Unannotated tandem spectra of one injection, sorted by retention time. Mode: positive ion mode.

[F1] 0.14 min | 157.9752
• mz 54.985 abund 9
• mz 56.963 abund 3
• mz 56.967 abund 3
• mz 57.933 abund 18
• mz 67.054 abund 3
• mz 71.949 abund 11
• mz 74.934 abund 4
• mz 80.971 abund 7
• mz 98.971 abund 100
• mz 116.943 abund 7
• mz 116.978 abund 6
• mz 126.962 abund 7
• mz 139.988 abund 7
• mz 140.071 abund 2
• mz 141.023 abund 2
• mz 144.942 abund 6

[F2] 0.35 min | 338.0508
• mz 71.034 abund 20
• mz 73.031 abund 5
• mz 88.059 abund 17
• mz 90.056 abund 4
• mz 105.084 abund 4
• mz 177.032 abund 96
• mz 179.029 abund 100
• mz 194.058 abund 2
• mz 196.056 abund 2
• mz 230.033 abund 3
• mz 232.030 abund 8
• mz 283.034 abund 3
• mz 285.030 abund 15

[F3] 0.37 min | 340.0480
• mz 71.038 abund 14
• mz 73.035 abund 8
• mz 88.064 abund 13
• mz 90.061 abund 6
• mz 105.090 abund 3
• mz 177.043 abund 33
• mz 179.040 abund 100
• mz 181.037 abund 34
• mz 196.066 abund 2
• mz 232.042 abund 5
• mz 234.041 abund 4
• mz 285.046 abund 5
• mz 287.043 abund 9

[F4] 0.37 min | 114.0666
• mz 86.067 abund 83
• mz 96.919 abund 100

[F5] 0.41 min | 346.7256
• mz 112.898 abund 22
• mz 114.891 abund 65
• mz 116.890 abund 13
• mz 136.941 abund 16
• mz 166.951 abund 100
• mz 188.822 abund 6
• mz 212.852 abund 9
• mz 248.922 abund 3
• mz 248.947 abund 22
• mz 249.033 abund 34
• mz 265.054 abund 22
• mz 265.100 abund 3
• mz 268.828 abund 3
• mz 270.817 abund 10
• mz 270.828 abund 17
• mz 272.830 abund 21
• mz 275.082 abund 10
• mz 287.019 abund 14

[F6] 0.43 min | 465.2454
• mz 112.897 abund 1
• mz 120.967 abund 1
• mz 136.940 abund 14
• mz 202.969 abund 4
• mz 218.944 abund 10
• mz 284.807 abund 1
• mz 284.972 abund 7
• mz 292.870 abund 1
• mz 300.946 abund 22
• mz 366.972 abund 1
• mz 367.036 abund 1
• mz 382.949 abund 2
• mz 465.245 abund 100

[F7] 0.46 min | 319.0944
• mz 94.930 abund 11
• mz 122.926 abund 3
• mz 136.941 abund 60
• mz 138.938 abund 100
• mz 160.897 abund 2
• mz 176.873 abund 4
• mz 176.934 abund 2
• mz 218.944 abund 24
• mz 220.912 abund 2
• mz 220.943 abund 45
• mz 234.919 abund 2
• mz 236.916 abund 26
• mz 258.980 abund 3
• mz 274.910 abund 8
• mz 319.095 abund 69

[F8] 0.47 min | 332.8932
• mz 136.941 abund 100
• mz 234.917 abund 76
• mz 332.894 abund 21

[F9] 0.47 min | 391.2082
• mz 112.896 abund 11
• mz 136.940 abund 2
• mz 149.021 abund 1
• mz 210.869 abund 1
• mz 291.072 abund 1
• mz 292.874 abund 11
• mz 293.069 abund 1
• mz 293.114 abund 1
• mz 308.850 abund 1
• mz 331.140 abund 1
• mz 391.210 abund 100

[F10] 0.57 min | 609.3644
• mz 116.969 abund 3
• mz 195.036 abund 34
• mz 425.133 abund 1
• mz 609.360 abund 100

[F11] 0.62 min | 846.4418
• mz 119.086 abund 12
• mz 135.081 abund 4
• mz 281.139 abund 9
• mz 295.118 abund 2
• mz 397.201 abund 2
• mz 415.211 abund 100
• mz 432.238 abund 39
• mz 846.442 abund 14

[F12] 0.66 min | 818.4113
• mz 119.085 abund 12
• mz 135.080 abund 3
• mz 281.138 abund 5
• mz 387.180 abund 22
• mz 404.208 abund 11
• mz 415.212 abund 100
• mz 432.238 abund 46
• mz 818.413 abund 16

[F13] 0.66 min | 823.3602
• mz 409.164 abund 18
• mz 432.248 abund 2
• mz 437.193 abund 100
• mz 453.169 abund 7
• mz 823.369 abund 12

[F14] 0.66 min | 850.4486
• mz 119.085 abund 21
• mz 120.090 abund 15
• mz 121.092 abund 5
• mz 133.084 abund 4
• mz 135.080 abund 6
• mz 136.079 abund 4
• mz 145.118 abund 4
• mz 159.136 abund 3
• mz 189.146 abund 3
• mz 203.167 abund 2
• mz 261.202 abund 2
• mz 281.139 abund 6
• mz 282.138 abund 6
• mz 283.144 abund 11
• mz 284.146 abund 2
• mz 297.122 abund 2
• mz 415.214 abund 29
• mz 416.216 abund 75
• mz 417.217 abund 100
• mz 418.221 abund 65
• mz 419.224 abund 24
• mz 424.117 abund 2
• mz 432.236 abund 16
• mz 433.234 abund 26
• mz 434.244 abund 44
• mz 435.247 abund 32
• mz 436.245 abund 8
• mz 437.194 abund 5
• mz 438.198 abund 3
• mz 699.495 abund 3
• mz 833.587 abund 4

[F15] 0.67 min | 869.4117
• mz 453.168 abund 38
• mz 454.172 abund 60
• mz 455.169 abund 100

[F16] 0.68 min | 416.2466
• mz 91.055 abund 2
• mz 119.085 abund 100
• mz 120.089 abund 57
• mz 135.079 abund 6
• mz 136.083 abund 3
• mz 282.141 abund 2

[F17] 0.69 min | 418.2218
• mz 91.055 abund 3
• mz 118.073 abund 2
• mz 119.085 abund 83
• mz 120.089 abund 78
• mz 121.092 abund 23
• mz 122.092 abund 4
• mz 129.055 abund 3
• mz 133.064 abund 4
• mz 135.078 abund 6
• mz 136.087 abund 3
• mz 249.115 abund 2
• mz 267.125 abund 6
• mz 284.149 abund 2
• mz 382.286 abund 2
• mz 383.221 abund 4
• mz 400.198 abund 2
• mz 401.192 abund 10
• mz 418.219 abund 100

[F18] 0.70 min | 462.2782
• mz 119.085 abund 27
• mz 120.088 abund 17
• mz 121.090 abund 3
• mz 135.080 abund 7
• mz 136.083 abund 5
• mz 137.085 abund 1
• mz 194.117 abund 2
• mz 253.191 abund 1
• mz 271.202 abund 3
• mz 281.132 abund 1
• mz 282.143 abund 3
• mz 283.143 abund 4
• mz 416.207 abund 6
• mz 416.231 abund 2
• mz 417.217 abund 55
• mz 445.213 abund 5
• mz 445.294 abund 11
• mz 462.274 abund 100

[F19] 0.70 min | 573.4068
• mz 89.060 abund 2
• mz 133.086 abund 2
• mz 185.011 abund 2
• mz 259.065 abund 3
• mz 319.082 abund 2
• mz 379.102 abund 4
• mz 453.159 abund 18
• mz 513.179 abund 100
• mz 564.890 abund 6
• mz 573.408 abund 49

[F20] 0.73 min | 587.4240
• mz 59.054 abund 1
• mz 87.082 abund 1
• mz 89.062 abund 6
• mz 117.089 abund 1
• mz 119.087 abund 2
• mz 131.110 abund 1
• mz 133.083 abund 2
• mz 145.122 abund 4
• mz 147.096 abund 2
• mz 159.139 abund 1
• mz 159.150 abund 2
• mz 161.115 abund 2
• mz 173.082 abund 1
• mz 177.108 abund 2
• mz 191.128 abund 1
• mz 203.166 abund 2
• mz 205.140 abund 1
• mz 249.164 abund 3
• mz 283.168 abund 2
• mz 371.231 abund 2
• mz 372.227 abund 7
• mz 416.220 abund 6
• mz 423.286 abund 1
• mz 437.197 abund 14
• mz 438.210 abund 4
• mz 453.162 abund 5
• mz 527.078 abund 1
• mz 527.109 abund 4
• mz 578.913 abund 7
• mz 585.676 abund 4
• mz 587.422 abund 100

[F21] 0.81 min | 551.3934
• mz 133.084 abund 2
• mz 136.940 abund 3
• mz 145.121 abund 2
• mz 453.167 abund 100
• mz 472.100 abund 2
• mz 491.122 abund 28
• mz 491.255 abund 3
• mz 516.371 abund 2
• mz 534.145 abund 5
• mz 542.883 abund 10
• mz 551.395 abund 39

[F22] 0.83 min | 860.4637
• mz 119.085 abund 8
• mz 133.101 abund 4
• mz 281.137 abund 3
• mz 295.152 abund 3
• mz 415.212 abund 19
• mz 429.228 abund 100
• mz 432.240 abund 7
• mz 445.248 abund 7
• mz 446.253 abund 55
• mz 473.268 abund 2
• mz 474.272 abund 3
• mz 860.456 abund 14

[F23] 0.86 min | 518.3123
• mz 103.090 abund 2
• mz 119.086 abund 34
• mz 129.055 abund 2
• mz 133.063 abund 4
• mz 135.080 abund 13
• mz 147.062 abund 3
• mz 165.074 abund 4
• mz 279.120 abund 2
• mz 281.137 abund 9
• mz 297.135 abund 5
• mz 387.192 abund 3
• mz 415.211 abund 100
• mz 477.124 abund 8
• mz 501.285 abund 51
• mz 518.308 abund 37

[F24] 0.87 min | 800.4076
• mz 119.086 abund 12
• mz 135.081 abund 3
• mz 281.136 abund 6
• mz 313.119 abund 14
• mz 369.182 abund 53
• mz 386.211 abund 26
• mz 415.210 abund 100
• mz 432.239 abund 25
• mz 800.411 abund 15

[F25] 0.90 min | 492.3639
• mz 59.052 abund 7
• mz 89.058 abund 7
• mz 101.102 abund 2
• mz 115.110 abund 3
• mz 133.082 abund 11
• mz 145.120 abund 3
• mz 147.100 abund 5
• mz 159.136 abund 5
• mz 177.113 abund 3
• mz 177.131 abund 4
• mz 184.071 abund 18
• mz 189.145 abund 4
• mz 203.168 abund 6
• mz 205.145 abund 5
• mz 230.247 abund 2
• mz 251.046 abund 16
• mz 251.061 abund 10
• mz 269.201 abund 4
• mz 277.199 abund 3
• mz 297.124 abund 11
• mz 307.111 abund 29
• mz 335.082 abund 6
• mz 351.229 abund 4
• mz 353.182 abund 9
• mz 353.198 abund 3
• mz 363.170 abund 54
• mz 391.146 abund 14
• mz 419.238 abund 54
• mz 447.205 abund 96
• mz 454.183 abund 7
• mz 468.341 abund 7
• mz 475.239 abund 14
• mz 475.298 abund 74
• mz 483.843 abund 11
• mz 483.861 abund 37
• mz 492.363 abund 100

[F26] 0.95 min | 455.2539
• mz 59.063 abund 27
• mz 239.149 abund 2
• mz 291.130 abund 1
• mz 335.193 abund 1
• mz 420.340 abund 1
• mz 438.364 abund 1
• mz 455.253 abund 100

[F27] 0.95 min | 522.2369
• mz 260.993 abund 6
• mz 337.023 abund 12
• mz 393.086 abund 42
• mz 449.150 abund 100
• mz 466.171 abund 2
• mz 505.214 abund 8
• mz 522.237 abund 13

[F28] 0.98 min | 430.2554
• mz 83.051 abund 2
• mz 119.090 abund 2
• mz 133.065 abund 100
• mz 151.076 abund 2
• mz 251.127 abund 70
• mz 279.122 abund 9
• mz 283.061 abund 3
• mz 377.300 abund 4
• mz 385.198 abund 13
• mz 413.196 abund 19
• mz 413.226 abund 2
• mz 413.297 abund 5
• mz 430.256 abund 57

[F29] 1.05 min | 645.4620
• mz 59.051 abund 1
• mz 89.060 abund 3
• mz 101.101 abund 1
• mz 115.113 abund 2
• mz 143.116 abund 1
• mz 145.122 abund 2
• mz 147.097 abund 2
• mz 159.135 abund 2
• mz 161.123 abund 1
• mz 177.115 abund 1
• mz 191.132 abund 1
• mz 195.034 abund 1
• mz 203.162 abund 5
• mz 205.141 abund 1
• mz 217.183 abund 1
• mz 230.247 abund 20
• mz 230.270 abund 1
• mz 231.249 abund 11
• mz 231.267 abund 1
• mz 235.158 abund 1
• mz 249.159 abund 2
• mz 495.212 abund 1
• mz 574.454 abund 1
• mz 610.452 abund 4
• mz 628.460 abund 2
• mz 636.947 abund 2
• mz 645.463 abund 100

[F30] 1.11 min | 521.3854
• mz 59.051 abund 5
• mz 59.062 abund 3
• mz 159.135 abund 9
• mz 217.181 abund 7
• mz 337.212 abund 4
• mz 357.079 abund 5
• mz 447.181 abund 5
• mz 458.345 abund 3
• mz 504.239 abund 100
• mz 512.876 abund 19
• mz 521.389 abund 82

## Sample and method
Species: Homo sapiens
Study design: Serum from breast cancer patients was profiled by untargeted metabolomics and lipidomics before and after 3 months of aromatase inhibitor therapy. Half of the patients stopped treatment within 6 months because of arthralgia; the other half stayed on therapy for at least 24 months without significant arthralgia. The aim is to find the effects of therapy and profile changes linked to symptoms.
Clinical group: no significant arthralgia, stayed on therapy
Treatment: aromatase inhibitor therapy
Time: 3 months
Method: positive mode
Material: serum
Title: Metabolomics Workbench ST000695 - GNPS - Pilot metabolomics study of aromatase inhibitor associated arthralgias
